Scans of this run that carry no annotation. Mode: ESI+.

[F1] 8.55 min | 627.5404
Product m/z|Abundance
117.0900|3418
157.1213|4750
158.1268|2250
173.1534|2000
216.0522|1917
233.1735|2167
252.2688|1917
252.8786|1834
261.7090|2084
273.2101|1834
282.9525|2084
337.1021|2667
349.2484|2084
365.1447|3168
374.2399|2000
377.7829|2084
436.8198|2167
553.3765|8917
553.8697|3335
578.6657|1917
587.4029|1917
589.9064|2250
615.9301|1917
618.9578|10000
619.4522|4500
619.9708|3418
624.7890|2084
625.4999|3668

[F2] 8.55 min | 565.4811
Product m/z|Abundance
115.1131|1652
173.1507|1992
197.0109|975
231.1966|1567
232.1787|1017
233.1750|1567
249.2025|1017
349.2484|932
351.2726|975
522.9151|1356
539.2395|1017
539.3918|932
540.4160|1610
544.4089|932
553.9250|3517
554.4299|1356
554.9368|1567
555.9460|1059
561.8715|1144
562.1889|1102
562.3740|5337
562.4421|8941
562.9423|10000
563.1051|932
563.3756|1610
563.4429|6862
563.8483|1144
563.9460|2584

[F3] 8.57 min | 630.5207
Product m/z|Abundance
115.0763|1370
157.1203|2364
158.1253|993
176.1329|856
177.1211|856
235.1586|856
264.1806|925
283.2656|2261
291.2238|1061
293.2075|1096
331.2327|1164
373.1525|822
479.8319|856
483.3560|959
522.4018|822
553.3835|2671
560.9125|890
618.9543|2123
619.4637|4452
619.9557|1507
620.4661|993
621.4351|2364
621.9384|856
627.4750|10000
627.9768|7912
628.4786|6816
628.9785|2432

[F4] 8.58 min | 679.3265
Product m/z|Abundance
118.0983|456
137.1100|370
155.1039|285
159.1385|299
184.2159|299
217.2024|328
238.0564|285
250.1357|313
265.3336|299
266.9618|313
279.2360|299
283.2649|684
335.1703|342
337.1049|6084
338.1078|2279
340.1132|299
347.2118|356
365.1352|10000
366.1374|4075
367.1461|442
367.3360|299
385.8091|342
387.2671|285
411.3562|285
492.8979|299
553.3924|299
641.0048|328
676.5999|484

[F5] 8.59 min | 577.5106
Product m/z|Abundance
115.1117|3195
117.0908|2267
171.1030|765
173.1522|4398
175.0423|765
175.1350|847
185.0860|792
231.1925|2514
232.1829|1093
232.2014|1530
261.1070|2350
269.7184|2951
277.2221|1011
289.2391|1093
298.7400|1995
337.1046|3991
347.2950|1066
365.1323|2186
386.3107|765
539.9177|1038
568.9344|10000
569.4379|6588
569.9391|2924
570.4386|1476
571.4112|1940
571.9185|1722
572.4102|956
575.4118|902

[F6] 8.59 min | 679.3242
Product m/z|Abundance
99.0829|226
161.1413|283
184.0569|249
233.1616|260
265.2754|249
266.1732|238
283.2686|419
298.7384|283
299.2300|260
313.2787|226
337.1049|4829
338.1104|814
342.2471|339
350.2751|226
355.9876|271
365.0817|238
365.1362|10000
365.2222|238
366.1416|1323
366.6599|226
367.1476|713
423.3544|226
588.9370|260
599.2589|226
659.5761|283
676.4579|238
676.6580|238
677.4744|385

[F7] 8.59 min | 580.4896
Product m/z|Abundance
115.1113|2890
117.0904|1266
173.1517|2662
175.1346|941
185.1343|941
214.1553|1429
231.1971|2110
251.1840|1071
260.8159|876
262.1984|909
301.2212|1331
327.7555|1299
337.1003|1266
371.2463|1526
405.3171|1039
546.5455|1266
568.9349|6007
569.4324|7338
569.9351|2500
570.4425|1526
571.4112|4221
571.9029|2044
573.4270|909
577.4459|8669
577.8011|909
577.9503|10000
578.4512|4708
578.9528|2922

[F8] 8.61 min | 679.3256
Product m/z|Abundance
101.0858|340
107.0871|314
121.0660|340
125.0001|302
141.0867|277
147.1175|403
184.0755|302
185.1372|314
269.1492|289
270.2822|264
284.2600|314
325.8488|302
335.8731|302
336.9598|340
337.1048|3938
338.1064|944
339.1075|830
345.7351|264
359.7597|302
365.1351|10000
366.1397|2402
367.1385|629
377.3234|289
398.6528|327
571.4999|277
582.3928|289
676.4505|302
677.6248|528

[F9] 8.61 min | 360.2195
Product m/z|Abundance
105.0337|3359
106.0395|342
107.0378|291
149.0943|253
153.1243|241
163.0746|10000
164.0779|2421
165.0801|418
180.9813|367
251.1712|253
295.0828|241
317.2108|279
322.3054|317

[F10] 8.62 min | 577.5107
Product m/z|Abundance
115.1108|2687
117.0906|1854
173.1534|5838
174.1571|927
175.1324|704
214.1523|1214
231.1948|1511
233.1745|1761
243.1740|1520
269.7184|2391
272.1976|751
289.2424|973
291.2175|630
298.7391|1872
299.2425|630
301.2151|936
327.7618|1381
337.1014|788
356.7805|1010
414.8188|676
429.2812|639
568.9337|10000
569.4360|6877
569.9332|3327
570.4371|1344
571.4109|4273
571.9112|2289
572.4169|714

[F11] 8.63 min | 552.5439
Product m/z|Abundance
115.1103|4702
173.1531|4934
174.1585|2053
175.1323|1357
178.0855|960
185.1318|2947
214.1536|10000
231.1954|2915
233.1746|1225
243.1735|2384
270.2163|994
272.1988|2086
272.7016|1292
283.1778|1920
289.2336|1987
301.2118|1655
327.2066|1225
330.2401|1622
347.2826|1192
445.3170|1192
446.3176|1324
485.3586|1126
535.4554|6724
536.4552|2450
542.3868|2483
542.8946|2649
544.4088|1523
550.9035|1259

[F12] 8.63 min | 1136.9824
Product m/z|Abundance
115.1119|8397
117.0871|4001
173.1551|10000
175.1395|4001
211.1041|4400
231.2068|2800
233.1674|4597
289.2391|5999
291.2021|3799
424.1888|5600
491.9579|4799
648.1974|4400
1039.4500|4799
1119.8383|6201

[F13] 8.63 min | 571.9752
Product m/z|Abundance
115.1112|4783
116.1122|1031
117.0911|2084
173.1539|10000
174.1574|2460
175.1323|1370
214.1584|2063
231.1944|4741
232.1940|1825
233.1754|3928
241.2017|1310
243.1749|4702
269.7188|4404
270.2205|1964
272.1967|3293
289.2378|1945
298.7421|3174
301.2160|1766
309.2291|1171
327.7630|1666
330.2401|952
337.1047|992
357.2845|1012
543.3919|1052
568.9342|8154
569.4331|9229
569.9364|4265
570.4390|1091

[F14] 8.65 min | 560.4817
Product m/z|Abundance
99.0809|1747
101.0954|1078
115.1102|5352
117.0908|4387
145.1252|967
160.1383|1115
173.1535|10000
174.1507|2045
175.1328|6616
176.1354|2305
203.1612|1561
231.1953|3010
232.1940|1301
233.1748|5576
234.1761|1672
251.1860|1115
252.1869|1041
289.2353|1115
290.7343|1003
291.2175|4424
292.2158|3569
349.2582|3828
405.3231|1227
407.3045|2379
465.3421|2900
523.3880|3308
542.4104|1487
558.9111|1785

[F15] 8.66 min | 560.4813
Product m/z|Abundance
115.0750|1196
115.1114|4131
117.0902|5698
118.0940|590
157.1210|605
173.1541|10000
174.1567|1460
175.1327|6133
176.1322|1414
177.1366|559
203.1650|1599
231.1584|1149
231.1961|4939
232.1891|1196
233.1732|6675
234.1773|1398
261.2077|745
289.2353|978
291.2187|2778
292.2217|2142
349.2570|2407
367.2696|699
407.2954|1786
465.3419|2081
466.3417|776
541.3885|947
542.3978|559
550.8687|621

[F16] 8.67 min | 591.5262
Product m/z|Abundance
115.1122|2689
117.0914|3100
173.1509|3040
214.1512|3216
223.1438|1638
231.0533|1579
231.1989|2339
251.1609|2925
291.2238|1579
318.2068|1638
339.7284|1579
365.1435|2632
423.1802|2339
429.3561|1638
569.4392|1871
579.8978|2689
580.3936|2105
580.9070|3100
582.9455|10000
583.4504|7428
586.1608|1638
587.9011|4095
587.9429|2925
588.4105|7835
588.9085|7133
589.4145|7779
589.8923|2807

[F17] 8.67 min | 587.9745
Product m/z|Abundance
117.0902|5623
173.1521|2782
175.1361|2500
231.1941|2159
247.0501|3181
249.0607|1988
280.1861|2102
289.2401|2442
337.1072|1875
365.1436|4032
367.2500|1704
569.9405|1932
579.3967|10000
579.9008|6134
580.3984|2045
580.9067|1704
582.9464|5169
583.4572|4146
584.4128|2669
584.9133|3407

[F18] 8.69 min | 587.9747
Product m/z|Abundance
115.1117|4492
117.0937|1695
173.1527|5806
231.1931|3347
232.1888|1907
233.1746|1738
249.0653|1568
280.1846|1695
307.1127|1399
309.2036|3221
341.2545|1314
425.1948|1484
431.2780|1314
559.3644|1314
561.3505|1357
568.9357|1271
569.4359|1611
579.3999|10000
579.9006|4238
580.0922|1357
580.4018|6402
582.9525|3984
583.4473|1992
584.4053|3347
584.9125|2246
586.0972|1695
586.4253|1822

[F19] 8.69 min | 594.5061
Product m/z|Abundance
115.1136|587
117.0914|587
173.1528|1070
231.1955|850
289.2342|572
296.2224|411
313.2594|411
341.7726|396
365.1336|865
366.1398|440
367.2805|528
385.7974|396
524.3986|484
568.9334|1599
569.4363|1554
569.9360|704
582.9496|1408
583.4487|1584
583.9546|675
590.8874|2346
591.3906|2258
591.4654|8798
591.8915|1511
591.9647|10000
592.0365|528
592.4020|733
592.4642|4707
592.9613|1188

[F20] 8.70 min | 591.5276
Product m/z|Abundance
115.1115|3830
117.0892|2482
173.1535|4578
231.1952|1325
232.1957|843
249.0721|892
251.1566|1036
269.7216|1229
289.2376|843
307.1024|819
339.2229|1012
365.1395|819
367.1361|915
568.9397|771
571.9151|1445
579.3948|1710
579.8983|2168
580.4055|964
580.9052|1012
582.9544|5274
583.4452|3999
583.9483|1060
587.9133|3036
588.4094|10000
588.9117|8167
589.4062|2072
589.8853|1663

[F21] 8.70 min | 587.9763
Product m/z|Abundance
115.1108|4785
117.0918|1843
173.1526|8314
209.0282|1451
231.1953|4157
233.1767|1725
251.1577|1490
271.1312|1647
280.1827|2000
289.0892|2039
295.2296|2235
307.1011|2196
309.2042|2626
309.7047|1647
338.2219|1804
367.2485|1804
443.2682|1530
568.9315|1960
569.4506|2039
579.4031|10000
579.9008|6234
580.4010|4313
580.8990|2392
582.9486|5019
583.4442|3214
584.4053|8039
584.4617|1882
584.9022|3018

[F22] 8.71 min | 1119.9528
Product m/z|Abundance
115.1118|2549
117.0908|969
160.1423|1025
173.1528|10000
174.1571|2216
175.1308|1606
224.1310|803
231.1938|9585
232.2002|3213
233.1762|1523
249.2026|1025
273.2017|1191
289.2390|4932
290.2415|1523
291.2146|2133
307.2553|776
309.2413|1136
347.2773|2383
349.2615|1635
405.3210|2161
407.3013|1967
425.3119|803
463.3661|1163
521.4062|1357
541.3983|969
579.4471|886
655.5208|720
698.5273|693

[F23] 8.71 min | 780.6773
Product m/z|Abundance
115.0757|2000
115.1122|4363
117.0911|3726
173.1534|10000
175.1331|3000
207.1367|2000
231.1947|4816
232.2023|2363
233.1799|6180
243.1790|2455
289.9315|2817
337.1087|2817
385.7952|2455
387.2806|2000
405.3180|2000
412.3691|2091
429.2955|2909
449.3162|2272
543.3809|2000
570.5358|2091
582.3967|3454
583.1083|2545
597.9550|2000
616.3896|2181
660.5107|2091
670.5019|2091
772.0897|4544
778.5734|2545

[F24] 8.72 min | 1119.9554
Product m/z|Abundance
97.1059|695
115.1117|3052
117.0913|670
157.1184|1017
173.1531|10000
174.1565|1290
175.1328|2010
217.1935|794
231.1939|9204
232.1984|1936
233.1809|844
249.2037|1092
289.2365|3647
307.2455|1315
337.1095|695
347.2760|2158
348.2827|1092
349.2578|1042
405.3206|2010
406.3268|1092
423.3312|992
425.3100|720
463.3573|1514
541.3864|745
561.2278|670
582.3929|943
637.4962|844
713.5302|695

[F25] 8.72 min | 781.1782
Product m/z|Abundance
115.1114|9071
117.0915|10000
118.0918|3256
137.1076|2791
159.1376|3489
173.1516|8835
175.1408|4418
215.1532|3489
231.1961|7440
233.1738|6860
251.1712|2673
274.0970|3256
277.2362|2673
338.2201|2791
356.7830|2907
487.3307|2791
582.4042|2907
582.8986|3953
598.9031|2791
599.8571|2791
666.8718|3371
741.8085|2791
772.0931|3838

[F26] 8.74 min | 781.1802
Product m/z|Abundance
108.0895|1589
115.1102|8343
117.0925|5829
173.1524|10000
174.1570|4106
175.1344|3378
176.1304|1721
231.1915|4502
233.1732|2914
339.1045|1655
414.4470|1589
443.8585|1589
445.2996|2317
467.3757|1522
493.3556|1655
582.4068|2649
583.9200|1589
617.7429|1589
678.9871|1589
772.0712|2251
772.5812|2649
773.0774|2185
773.5876|1920
775.0285|1522
778.7942|1721

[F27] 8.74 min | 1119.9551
Product m/z|Abundance
115.1120|3333
117.0901|2455
118.0954|1394
173.1530|10000
174.1559|1182
175.1329|728
175.1581|879
191.1696|757
192.1743|757
231.1960|5972
232.1974|1394
233.1705|1182
234.1785|909
249.2051|1000
273.2039|1061
289.2386|2969
290.2335|848
291.2130|1425
347.2780|1940
405.3179|1545
406.3263|1121
424.3408|848
465.3478|818
466.3361|939
481.3646|909
521.4047|1121
581.4247|970
871.6463|939

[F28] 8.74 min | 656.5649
Product m/z|Abundance
107.9717|3333
115.0716|2500
133.1030|2917
157.1213|7088
215.1467|2605
295.1992|2813
330.2386|2500
337.1140|4585
338.1011|3230
339.1078|3752
339.2831|3126
348.7660|2709
357.1852|2709
390.1955|2813
483.3619|2813
574.7655|2500
582.4026|10000
582.8395|2813
582.9012|5314
583.9091|5522
599.8672|2500
601.5148|4792
617.3871|2500
647.9836|4896
648.4637|2605
648.4988|3752
648.9870|3648
654.4764|3437

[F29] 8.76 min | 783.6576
Product m/z|Abundance
115.1103|1141
117.0902|765
159.1380|229
173.1552|1578
174.1561|633
175.1323|306
231.1949|744
233.1771|744
269.7156|369
299.2437|271
311.2325|417
327.7537|257
337.1097|271
343.1561|216
347.2839|209
367.1396|229
371.2307|243
387.2718|403
677.4697|285
772.0860|341
772.5856|271
774.5726|508
775.5422|376
780.3762|229
780.5912|6890
781.0967|10000
781.5966|4304
782.1016|2502

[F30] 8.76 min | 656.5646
Product m/z|Abundance
117.0924|4938
157.1225|3581
173.1535|3210
215.1684|3333
227.1293|2840
233.1735|4196
264.1852|2963
273.2157|2963
290.7330|6050
322.2243|3827
337.1035|3333
338.1030|7529
339.1077|4446
348.7810|3581
365.1361|3581
407.2963|2840
454.7649|2840
560.9221|2840
582.4006|10000
582.9045|5433
599.8867|2840
636.4626|3704
647.9860|4817
648.4848|9009
649.5046|4817
650.4563|6296
654.5184|3333
654.8798|3581

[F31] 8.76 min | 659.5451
Product m/z|Abundance
99.0849|862
115.0742|1482
157.1228|1138
175.1349|827
183.1032|965
206.1454|1000
215.1037|827
233.1797|1138
235.1695|862
290.7208|1655
301.2245|1068
309.2798|931
324.1894|897
353.2245|862
365.1423|1000
367.2730|1000
424.3367|931
429.2813|862
582.3983|1586
582.8997|2414
616.4067|1379
648.4764|1275
650.4785|1551
650.9586|862
656.4904|6655
656.9969|10000
657.4954|5860
657.9986|2586

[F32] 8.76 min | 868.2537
Product m/z|Abundance
97.0628|2174
101.0912|2174
108.0853|2520
115.1113|3128
117.0913|6084
173.1563|10000
174.1543|3128
175.1294|2174
231.1936|2781
233.1721|4086
253.1540|2086
256.1618|2695
283.2649|3042
313.2000|2347
347.2823|4434
371.2442|3737
407.2971|2086
424.3307|3217
473.9014|2086
488.3402|3217
582.9164|2174
785.5444|3650
785.5854|2174
852.8022|2347
864.7222|2956
865.6030|2174
866.6401|2608
866.7144|2434

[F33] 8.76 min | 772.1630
Product m/z|Abundance
115.1113|2311
117.0900|1982
142.1089|1321
173.1526|10000
174.1605|1604
184.0727|2075
185.1319|1415
205.1272|1415
231.1949|3253
232.1987|1745
233.1732|2736
270.2226|2123
277.2066|1321
283.2740|1274
289.2375|1415
299.2416|2216
308.2352|1321
327.7615|1839
337.1005|3443
349.2613|1557
357.7641|1321
365.1416|2736
385.8029|1650
394.8197|1934
488.3358|1321
582.3967|2594
582.9114|1982
770.6129|1557

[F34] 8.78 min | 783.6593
Product m/z|Abundance
115.0787|227
115.1119|1085
116.1168|257
117.0912|788
173.1536|1639
174.1566|257
175.1349|263
231.1950|1395
233.1729|659
291.2133|227
328.2649|233
365.1358|689
366.1383|263
371.2411|303
387.2672|210
427.3011|210
539.4216|227
622.4196|251
719.5004|233
772.0793|222
772.5756|426
774.5562|315
780.5944|10000
780.8922|245
781.0963|9036
781.5959|5158
782.0958|3022

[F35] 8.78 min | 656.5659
Product m/z|Abundance
115.0760|3999
117.0875|6998
157.1171|6855
189.0833|3713
215.1642|7852
264.1833|3856
272.1911|4142
301.1829|3570
301.2140|3570
331.2411|5286
338.1118|6712
339.1082|3856
345.1992|3713
388.7551|3570
401.2332|4285
403.2345|4571
407.3082|7427
411.2665|5286
582.4006|7852
582.9035|5429
624.9003|4142
647.9832|10000
648.4827|4714
648.9867|4142
649.4880|4714
650.4469|7573
650.9667|5143

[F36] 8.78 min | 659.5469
Product m/z|Abundance
117.0863|964
157.1205|2188
159.1410|776
206.1391|659
215.1626|1059
262.2054|706
272.1944|635
273.2000|1153
290.7255|1105
291.2231|1200
319.1613|611
354.2376|635
365.1352|917
371.2393|776
401.2054|706
403.2454|1459
582.4132|847
647.9791|2352
648.4763|2188
648.9944|964
649.4817|1012
650.4639|964
651.9588|753
656.4927|8325
657.0007|10000
657.1777|988
657.4951|7878
657.9983|1953

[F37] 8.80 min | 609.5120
Product m/z|Abundance
115.1109|1654
117.0896|745
155.1089|818
173.1536|2617
175.1312|891
214.1514|891
226.9497|800
231.1936|1400
233.1759|909
241.1979|727
243.1791|727
269.7211|854
272.1984|872
293.2061|691
298.7419|782
327.7555|782
503.3484|709
561.3934|727
569.4349|764
597.9561|1036
598.4568|3327
598.9584|2055
600.4351|1400
600.9380|1763
606.4715|9614
606.9697|10000
607.4708|6507
607.9710|2254

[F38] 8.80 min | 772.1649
Product m/z|Abundance
115.1120|8417
117.0907|4446
173.1527|10000
175.1326|3017
214.1560|3652
217.1778|2301
231.1954|8811
232.2032|4446
233.1732|5559
233.1981|2223
243.1760|3968
261.7126|2223
269.7151|3255
272.1960|3730
289.2344|3017
291.2207|2381
298.7360|3414
327.7614|2223
347.2786|4127
357.2796|3096
365.1373|2540
386.3026|2540
424.8449|2461
485.3530|3017
487.3291|2540
769.5172|3255
770.5532|2301
770.6066|2699

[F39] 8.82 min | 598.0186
Product m/z|Abundance
115.0745|1740
115.1116|2919
116.1190|2919
117.0925|2673
159.1384|1864
173.1530|9569
175.1351|5158
231.1954|8265
232.1995|3480
233.1768|6711
243.1738|2982
269.7198|10000
270.2187|3727
272.1953|5158
272.7002|1864
298.7423|3231
302.2222|1864
309.2309|1802
330.2475|2299
347.2852|2238
348.2931|2423
356.7821|2299
377.7950|1740
405.3197|3852
408.2896|1988
568.9384|1864
569.4396|2860
596.4865|1988

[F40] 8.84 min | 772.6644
Product m/z|Abundance
115.1094|8270
116.1146|2345
117.0910|5740
173.1548|10000
174.1586|2777
175.1294|5555
231.1954|7655
233.1717|5803
269.7170|3455
272.6997|2592
289.2321|2160
290.2448|2160
291.2142|2592
299.2458|2284
301.2163|2962
307.2513|2284
327.7595|4197
330.2374|2962
331.2542|1975
337.1016|2530
357.2806|2654
365.1342|5000
388.2770|2099
414.8281|2345
545.3679|2221
743.0543|2036
763.5616|3517
769.5519|2654

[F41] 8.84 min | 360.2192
Product m/z|Abundance
105.0336|2715
106.0383|225
163.0754|10000
164.0778|1021
242.8503|215

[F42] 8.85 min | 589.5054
Product m/z|Abundance
115.1116|3035
117.0904|4065
118.0939|1219
159.1352|1355
173.1534|10000
174.1567|2303
175.1330|4580
189.1488|1111
204.1542|1084
231.1936|3630
233.1749|6611
234.1774|1030
261.2101|1246
289.2378|1328
291.2140|2683
323.2339|1057
330.2381|1517
337.1042|1437
349.2557|2847
407.3005|2141
465.3451|3035
466.3493|1193
579.3912|1165
579.9097|1057
586.4271|1572
586.7614|1301
587.7493|2439
587.9070|1301

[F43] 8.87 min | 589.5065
Product m/z|Abundance
115.1110|5044
116.1122|862
117.0908|4365
157.1199|819
159.1400|1285
173.1099|621
173.1529|10000
174.1577|1158
175.1318|5806
175.1640|862
176.1338|1638
231.1547|649
231.1950|6313
232.1938|890
233.1739|4309
234.1727|946
261.2060|989
289.2347|1017
291.2149|3743
301.2160|720
349.2569|2937
407.3006|1653
408.2996|932
465.3372|1737
523.3847|1130
581.4331|791
586.0955|706
587.7495|1017

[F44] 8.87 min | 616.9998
Product m/z|Abundance
115.1116|5831
117.0909|2261
173.1535|6248
233.1727|2857
250.0539|1607
283.7358|3154
339.2264|1666
347.2834|2618
539.2859|1666
551.9174|1786
597.9518|1904
608.4177|9940
608.9175|7143
609.4166|6128
609.9366|2023
611.9727|5891
612.4670|2321
612.9204|2321
612.9517|1845
613.4235|10000
613.9413|3094
614.4821|2618

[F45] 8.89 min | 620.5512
Product m/z|Abundance
115.1119|2296
117.0913|2671
173.1531|4356
231.1950|1569
232.2054|1008
233.1753|1312
252.1621|961
289.2361|1031
347.2789|1804
387.2366|914
597.9553|1406
608.4264|1499
608.9209|1897
609.4272|961
609.9174|1406
611.9716|4523
612.4684|3770
612.9731|1850
616.9328|6816
617.4335|10000
617.9339|8338
618.4310|5574
618.5060|1148
618.9128|2740

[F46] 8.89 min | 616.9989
Product m/z|Abundance
115.1116|5793
117.0908|2781
173.1531|8148
175.1325|1351
231.1958|1544
233.1772|1699
249.0449|1429
280.1825|1853
289.2354|1544
305.1004|1390
307.1010|1390
363.1284|2085
501.3157|1699
559.3555|1506
597.9572|1468
608.4225|10000
608.9240|6950
609.4243|4752
611.9768|9694
612.4742|3553
612.9482|1892
613.4319|6178
613.9309|2897

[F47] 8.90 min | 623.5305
Product m/z|Abundance
115.1131|366
117.0902|325
173.1521|800
174.1580|366
175.1331|300
214.1516|233
231.1950|450
243.1714|350
269.7186|233
347.2757|300
356.7726|241
449.4350|241
517.4072|241
597.9572|1199
598.4585|849
598.9647|424
603.4575|283
611.9714|833
612.4734|658
612.9766|575
613.4683|400
619.9100|757
620.4155|1558
620.4858|7827
620.9169|641
620.9867|10000
621.4910|5103
621.9919|1591

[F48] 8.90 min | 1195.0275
Product m/z|Abundance
117.0883|8107
173.1503|10000
231.1947|5405
264.9262|5405
289.2381|9730
290.2435|5135
301.2043|5405
347.2792|4595
544.2526|7298
611.4353|7028
611.9365|6483
654.8776|5405
696.9791|5944
779.2227|5135
946.6525|4323
1177.8969|3514
1178.8695|4595
1179.9185|9461

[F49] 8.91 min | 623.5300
Product m/z|Abundance
115.0724|461
115.1121|399
117.0932|842
173.1545|1187
231.1989|354
233.1794|337
291.2226|425
298.7368|434
597.9576|1063
598.4630|691
598.9565|699
600.4337|478
611.9705|1036
612.4715|1470
612.9737|487
613.4768|558
617.8055|691
619.1266|505
619.9171|2125
620.3040|292
620.4174|1249
620.4847|8262
620.9135|1276
620.9871|10000
621.4191|531
621.4872|7495
621.5791|319
621.9905|1780

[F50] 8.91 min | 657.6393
Product m/z|Abundance
91.0554|639
109.1005|667
121.1007|1000
283.2733|1055
290.7213|833
339.2908|10000
340.2946|4055
341.2909|1139
351.7321|861
357.2993|1055
489.2686|667
594.4131|667
603.5332|3362
604.5362|2612
605.5314|722
606.5409|667
611.4313|2056
611.9255|1777
612.4315|1194
613.4422|917
621.5421|2306
622.5417|1444
625.4966|778
627.4125|667
639.5541|861
640.5532|917
654.4097|695
654.5826|1278

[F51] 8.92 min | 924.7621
Product m/z|Abundance
247.9363|833
250.9142|1346
252.2705|577
264.2676|2244
265.2582|1175
265.2865|598
282.2791|1859
299.9347|919
300.2801|641
319.9369|854
321.9285|1175
341.9322|769
433.9398|705
453.9457|769
563.9850|662
565.5394|662
600.5587|6494
601.5688|1794
602.5610|641
611.4186|790
657.9656|919
677.9750|1646
678.9922|620
785.5180|662
789.9965|1261
791.0085|1196
922.0098|10000
923.0155|3867

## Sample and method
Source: Homo sapiens
Mass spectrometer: maXis
Material: skin swab
Project: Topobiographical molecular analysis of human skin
